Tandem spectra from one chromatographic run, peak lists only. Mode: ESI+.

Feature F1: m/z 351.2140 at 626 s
220.0484 : 7
220.0690 : 10
303.3312 : 6
333.1508 : 7
351.2129 : 100

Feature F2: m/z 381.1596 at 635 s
55.9350 : 20
71.9299 : 12
72.9375 : 13
74.0969 : 7
90.9479 : 18
116.9638 : 7
128.9630 : 11
142.9793 : 8
213.0211 : 8
230.0341 : 11
231.0314 : 100
249.0413 : 10
254.0464 : 10
288.0653 : 16

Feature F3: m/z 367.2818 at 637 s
74.0969 : 12
151.1540 : 6
153.0867 : 6
257.0844 : 12
299.8863 : 6
349.1481 : 14
367.2818 : 100

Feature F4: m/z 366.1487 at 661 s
55.9351 : 32
71.9301 : 11
72.9377 : 19
74.0970 : 12
90.9482 : 18
131.9872 : 7
146.9736 : 7
151.9767 : 10
183.9828 : 7
184.0185 : 9
227.0376 : 9
243.0311 : 7
245.0469 : 100
295.0626 : 7

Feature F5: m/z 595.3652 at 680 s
63.9608 : 1
67.9207 : 1
183.0111 : 2
269.0826 : 2
283.0186 : 2
303.1039 : 3
305.1196 : 11
306.1366 : 8
307.1358 : 100
323.1306 : 5
324.1483 : 2
325.1461 : 45
348.1610 : 4
534.0811 : 2

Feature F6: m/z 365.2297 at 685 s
68.0025 : 58
81.0704 : 90
107.0874 : 68
123.0797 : 76
280.0336 : 60
303.3277 : 100

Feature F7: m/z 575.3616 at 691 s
56.9655 : 1
303.3347 : 3
307.1574 : 15
325.1685 : 100
325.2319 : 1
343.1316 : 2
343.1791 : 35
348.1858 : 2
575.3607 : 13

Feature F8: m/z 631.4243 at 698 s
74.0972 : 1
219.0872 : 4
219.1098 : 1
303.3283 : 2
313.1743 : 11
317.1786 : 50
327.1823 : 1
335.1528 : 2
335.1891 : 100
341.2051 : 3
353.1994 : 12
358.2053 : 2
395.1254 : 1
416.4122 : 1

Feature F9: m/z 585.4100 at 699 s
62.9824 : 42
154.8047 : 7
218.0301 : 11
285.1064 : 8
289.1749 : 89
325.1685 : 11
341.2061 : 100

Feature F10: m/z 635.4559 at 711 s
74.0966 : 3
81.9189 : 3
313.0077 : 3
315.1905 : 7
319.1556 : 5
319.1943 : 63
337.2050 : 100
337.3197 : 3
339.1909 : 12
341.2059 : 7
350.8140 : 3
355.2125 : 9
484.3990 : 3
512.6902 : 3

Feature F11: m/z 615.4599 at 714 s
74.0971 : 5
82.1063 : 4
125.0154 : 4
202.0209 : 5
220.9330 : 13
303.3399 : 5
319.2240 : 100
337.2218 : 53
355.2328 : 15
456.3686 : 5

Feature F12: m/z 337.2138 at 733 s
71.0859 : 100
81.0703 : 92
95.0859 : 77
161.1171 : 74
194.2317 : 74
303.3194 : 98

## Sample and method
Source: Leptolyngbya boryana PCC 6306
Acquired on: Q Exactive HF
This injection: setting: shaking flask culture; extract: solid phase extraction; material: culture supernatant
Study: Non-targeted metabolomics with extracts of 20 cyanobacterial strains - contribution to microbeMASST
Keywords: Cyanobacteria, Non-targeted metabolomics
